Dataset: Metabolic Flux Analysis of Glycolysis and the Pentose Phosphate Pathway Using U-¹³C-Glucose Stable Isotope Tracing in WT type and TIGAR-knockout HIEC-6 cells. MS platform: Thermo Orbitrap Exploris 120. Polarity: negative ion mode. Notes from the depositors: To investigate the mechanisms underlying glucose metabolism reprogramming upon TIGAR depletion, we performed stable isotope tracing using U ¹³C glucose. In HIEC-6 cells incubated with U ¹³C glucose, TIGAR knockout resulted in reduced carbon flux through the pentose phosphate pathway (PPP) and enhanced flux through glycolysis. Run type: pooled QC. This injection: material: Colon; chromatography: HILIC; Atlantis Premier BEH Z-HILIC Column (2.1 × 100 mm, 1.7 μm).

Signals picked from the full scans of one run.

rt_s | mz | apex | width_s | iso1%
427 | 571.151 | 1.2e5 | 9 | -
428 | 304.979 | 3.7e5 | 171 | -
428 | 154.947 | 6.6e5 | 16 | -
428 | 322.058 | 5.6e5 | 14 | -
428 | 78.959 | 2.6e5 | 3 | -
428 | 115.004 | 1.4e5 | 9 | -
428 | 298.129 | 1.4e5 | 13 | 21
429 | 236.953 | 1.1e6 | 57 | -
429 | 96.970 | 3.6e5 | 3 | -
429 | 98.949 | 2.4e5 | 100 | -
429 | 89.024 | 2.2e5 | 69 | -
429 | 203.057 | 2.2e5 | 11 | -
429 | 237.952 | 1.8e5 | 48 | -
430 | 93.021 | 8.3e5 | 2 | -
430 | 96.970 | 3.6e5 | 3 | -
430 | 84.991 | 3.1e5 | 2 | -
430 | 145.027 | 2.8e5 | 2 | -
430 | 284.919 | 2.8e5 | 14 | -
430 | 160.038 | 2.0e5 | 2 | -
430 | 96.020 | 2.0e5 | 2 | -
430 | 161.022 | 1.8e5 | 2 | -
430 | 133.027 | 1.7e5 | 2 | -
430 | 121.016 | 1.6e5 | 2 | -
430 | 146.035 | 1.5e5 | 2 | -
430 | 119.024 | 1.4e5 | 2 | -
430 | 117.021 | 1.4e5 | 3 | -
432 | 78.959 | 2.6e5 | 9 | -
433 | 404.061 | 1.5e5 | 12 | -
434 | 118.933 | 1.4e5 | 60 | -
435 | 114.934 | 6.2e5 | 2 | -
435 | 118.927 | 3.7e5 | 8 | -
436 | 120.032 | 3.9e5 | 12 | -
436 | 238.969 | 1.3e5 | 112 | -
438 | 136.892 | 8.6e5 | 36 | -
438 | 114.934 | 6.8e5 | 10 | -
439 | 190.986 | 1.4e5 | 104 | -
441 | 118.927 | 3.6e5 | 8 | -
442 | 96.970 | 2.8e5 | 4 | -
444 | 239.871 | 2.0e5 | 19 | -
445 | 234.872 | 3.1e5 | 16 | -
445 | 136.892 | 8.7e5 | 17 | -
445 | 237.871 | 3.5e5 | 19 | -
445 | 96.970 | 2.8e5 | 4 | -
445 | 159.893 | 1.4e5 | 31 | -
446 | 242.873 | 2.0e5 | 17 | -
446 | 340.796 | 1.7e5 | 15 | -
446 | 162.893 | 1.6e5 | 17 | -
446 | 214.859 | 1.6e5 | 67 | -
446 | 160.893 | 1.4e5 | 19 | -
447 | 118.927 | 3.6e5 | 5 | -
448 | 240.871 | 4.9e5 | 19 | -
448 | 238.870 | 3.4e5 | 19 | -
448 | 294.831 | 4.6e5 | 62 | -
448 | 236.870 | 2.2e5 | 17 | -
449 | 338.795 | 1.2e5 | 16 | -
449 | 114.934 | 6.0e5 | 10 | -
449 | 99.926 | 2.4e5 | 4 | -
450 | 112.052 | 2.2e5 | 61 | -
450 | 317.977 | 1.5e5 | 77 | -
451 | 78.959 | 2.3e5 | 37 | -
452 | 120.032 | 3.8e5 | 6 | -
454 | 120.032 | 3.6e5 | 13 | -
454 | 99.926 | 2.4e5 | 3 | -
454 | 295.831 | 1.5e5 | 46 | -
457 | 370.923 | 1.2e5 | 61 | -
457 | 99.926 | 2.5e5 | 9 | -
458 | 101.061 | 2.2e5 | 19 | -
458 | 99.926 | 2.0e5 | 3 | -
461 | 481.982 | 1.4e5 | 63 | -
466 | 218.958 | 1.4e5 | 87 | -
467 | 136.892 | 8.5e5 | 36 | -
467 | 118.927 | 3.2e5 | 18 | -
468 | 120.032 | 3.9e5 | 4 | -
469 | 99.926 | 2.4e5 | 5 | -
472 | 399.980 | 1.3e5 | 64 | -
472 | 211.929 | 1.7e5 | 91 | -
473 | 114.934 | 5.8e5 | 12 | -
474 | 120.032 | 3.6e5 | 4 | -
476 | 101.061 | 2.3e5 | 17 | 8
477 | 114.934 | 4.6e5 | 3 | -
477 | 118.927 | 3.2e5 | 2 | -
477 | 116.972 | 3.2e5 | 42 | -
478 | 99.926 | 2.3e5 | 19 | -
478 | 114.934 | 5.1e5 | 4 | -
482 | 114.934 | 5.1e5 | 4 | -
484 | 101.061 | 2.0e5 | 6 | -
484 | 120.032 | 3.6e5 | 9 | -
485 | 112.052 | 1.8e5 | 19 | -
487 | 238.836 | 1.4e5 | 137 | -
488 | 78.959 | 1.4e5 | 30 | -
489 | 98.949 | 1.8e5 | 19 | -
489 | 114.934 | 5.1e5 | 9 | -
490 | 120.032 | 3.7e5 | 6 | -
490 | 116.972 | 3.4e5 | 11 | -
492 | 118.927 | 3.0e5 | 11 | -
493 | 99.926 | 2.0e5 | 2 | -
494 | 233.867 | 1.3e5 | 104 | -
495 | 114.934 | 4.8e5 | 5 | -
496 | 101.061 | 2.3e5 | 10 | -
500 | 116.972 | 3.5e5 | 12 | -
500 | 116.931 | 2.1e5 | 2 | -
500 | 118.969 | 1.2e5 | 77 | -
502 | 117.929 | 1.1e6 | 8 | -
502 | 118.927 | 2.8e5 | 2 | -
503 | 120.032 | 3.8e5 | 7 | -
503 | 229.930 | 2.1e5 | 128 | -
503 | 141.924 | 1.2e5 | 38 | -
504 | 117.929 | 1.1e6 | 3 | -
504 | 118.927 | 2.7e5 | 5 | -
505 | 114.934 | 4.7e5 | 2 | -
505 | 143.991 | 2.4e5 | 80 | -
505 | 101.061 | 2.6e5 | 11 | -
507 | 117.929 | 1.0e6 | 2 | -
507 | 114.934 | 5.0e5 | 5 | -
508 | 116.932 | 1.7e5 | 3 | -
508 | 120.032 | 3.8e5 | 5 | -
509 | 73.029 | 2.2e5 | 67 | -
510 | 116.972 | 3.5e5 | 6 | -
510 | 118.927 | 2.8e5 | 10 | -
510 | 271.940 | 2.0e5 | 124 | -
513 | 141.017 | 1.1e6 | 33 | -
513 | 99.926 | 1.6e5 | 3 | -
513 | 288.899 | 1.2e5 | 90 | -
513 | 117.929 | 1.0e6 | 28 | -
514 | 114.934 | 4.0e5 | 2 | -
514 | 92.928 | 1.4e5 | 28 | -
517 | 114.934 | 4.5e5 | 9 | -
517 | 116.972 | 3.4e5 | 6 | -
519 | 120.032 | 3.7e5 | 7 | -
519 | 118.927 | 2.6e5 | 4 | -
521 | 101.061 | 2.5e5 | 9 | -
522 | 112.052 | 1.9e5 | 21 | -
523 | 118.927 | 2.3e5 | 2 | -
524 | 114.934 | 4.7e5 | 10 | -
524 | 246.981 | 1.3e5 | 74 | -
525 | 118.927 | 2.6e5 | 3 | -
527 | 98.949 | 1.7e5 | 7 | -
527 | 116.972 | 2.7e5 | 5 | -
528 | 101.061 | 2.7e5 | 13 | -
528 | 118.927 | 2.6e5 | 3 | -
529 | 114.934 | 4.5e5 | 2 | -
530 | 120.032 | 3.8e5 | 14 | -
532 | 118.927 | 2.5e5 | 3 | -
534 | 118.927 | 2.4e5 | 3 | -
536 | 114.934 | 4.8e5 | 2 | -
536 | 146.966 | 4.5e5 | 24 | -
536 | 73.029 | 2.5e5 | 7 | -
536 | 134.047 | 1.6e5 | 73 | -
536 | 114.949 | 1.4e5 | 45 | -
536 | 82.954 | 1.2e5 | 56 | -
538 | 136.892 | 9.6e5 | 48 | -
539 | 118.927 | 2.7e5 | 6 | -
539 | 99.926 | 1.6e5 | 5 | -
541 | 146.966 | 4.7e5 | 4 | -
542 | 119.947 | 3.7e5 | 27 | -
542 | 120.032 | 3.5e5 | 5 | -
543 | 209.823 | 1.2e5 | 49 | -
544 | 136.892 | 1.0e6 | 4 | -
544 | 114.934 | 4.5e5 | 3 | -
544 | 132.900 | 1.8e5 | 81 | -
545 | 101.061 | 3.0e5 | 10 | -
545 | 305.023 | 1.5e5 | 14 | -
546 | 220.913 | 1.6e5 | 68 | -
546 | 94.925 | 1.5e5 | 61 | -
547 | 112.052 | 2.0e5 | 40 | -
547 | 101.061 | 2.7e5 | 2 | -
548 | 141.017 | 1.0e6 | 16 | -
548 | 114.934 | 4.4e5 | 8 | -
549 | 120.032 | 3.5e5 | 9 | -
550 | 253.145 | 2.0e5 | 44 | -
550 | 118.927 | 2.8e5 | 28 | -
551 | 112.986 | 1.7e5 | 88 | -
551 | 197.155 | 1.4e5 | 101 | 20
551 | 224.027 | 2.9e5 | 52 | -
552 | 156.921 | 1.3e5 | 47 | -
553 | 101.061 | 3.0e5 | 9 | -
553 | 134.047 | 1.6e5 | 23 | -
554 | 120.032 | 3.8e5 | 7 | -
554 | 114.934 | 4.5e5 | 7 | -
554 | 270.135 | 2.3e5 | 69 | -
554 | 114.949 | 1.5e5 | 18 | -
555 | 250.145 | 1.2e5 | 45 | -
557 | 121.944 | 1.4e5 | 50 | -
558 | 114.934 | 4.5e5 | 3 | -
558 | 211.134 | 1.7e5 | 48 | -
558 | 141.924 | 1.5e5 | 58 | -
559 | 146.966 | 5.9e5 | 24 | -
559 | 225.025 | 2.1e5 | 45 | -
559 | 265.148 | 1.8e5 | 62 | -
559 | 196.994 | 1.2e5 | 46 | -
560 | 281.249 | 2.8e5 | 61 | -
560 | 73.029 | 2.5e5 | 24 | -
560 | 227.202 | 1.9e5 | 50 | 19
560 | 269.249 | 1.3e5 | 45 | -
560 | 120.032 | 3.8e5 | 5 | -
560 | 254.140 | 1.7e5 | 46 | -
561 | 136.892 | 9.9e5 | 12 | -
562 | 119.947 | 3.9e5 | 10 | -
562 | 141.017 | 9.0e5 | 8 | -
562 | 94.981 | 2.0e5 | 39 | -
563 | 92.928 | 2.3e5 | 2 | -
563 | 163.840 | 2.4e5 | 36 | -
563 | 119.017 | 1.4e5 | 70 | -
564 | 73.029 | 2.5e5 | 3 | -
564 | 165.837 | 2.5e5 | 36 | -
564 | 114.949 | 1.7e5 | 12 | -
565 | 384.971 | 1.0e6 | 96 | -
565 | 201.906 | 1.7e5 | 37 | -
565 | 101.061 | 3.0e5 | 7 | -
565 | 212.075 | 2.7e5 | 75 | 19
566 | 209.155 | 3.7e5 | 54 | 17
566 | 93.021 | 2.1e5 | 96 | -
566 | 112.052 | 2.1e5 | 6 | -
567 | 256.846 | 2.3e5 | 38 | -
567 | 120.032 | 4.1e5 | 11 | -
568 | 146.966 | 6.1e5 | 3 | -
568 | 283.264 | 5.4e5 | 56 | -
568 | 253.217 | 2.5e5 | 49 | -
569 | 117.929 | 1.0e6 | 34 | -
569 | 159.939 | 2.6e5 | 39 | -
569 | 161.914 | 2.3e5 | 57 | -
569 | 241.217 | 1.7e5 | 51 | -
569 | 116.932 | 1.5e5 | 1 | -
574 | 93.021 | 2.0e5 | 4 | -
576 | 93.021 | 2.0e5 | 8 | -
584 | 93.021 | 2.0e5 | 5 | -
584 | 145.027 | 1.2e5 | 5 | -
589 | 120.032 | 3.1e5 | 2 | -
590 | 93.021 | 1.9e5 | 4 | -
595 | 93.021 | 1.8e5 | 2 | -
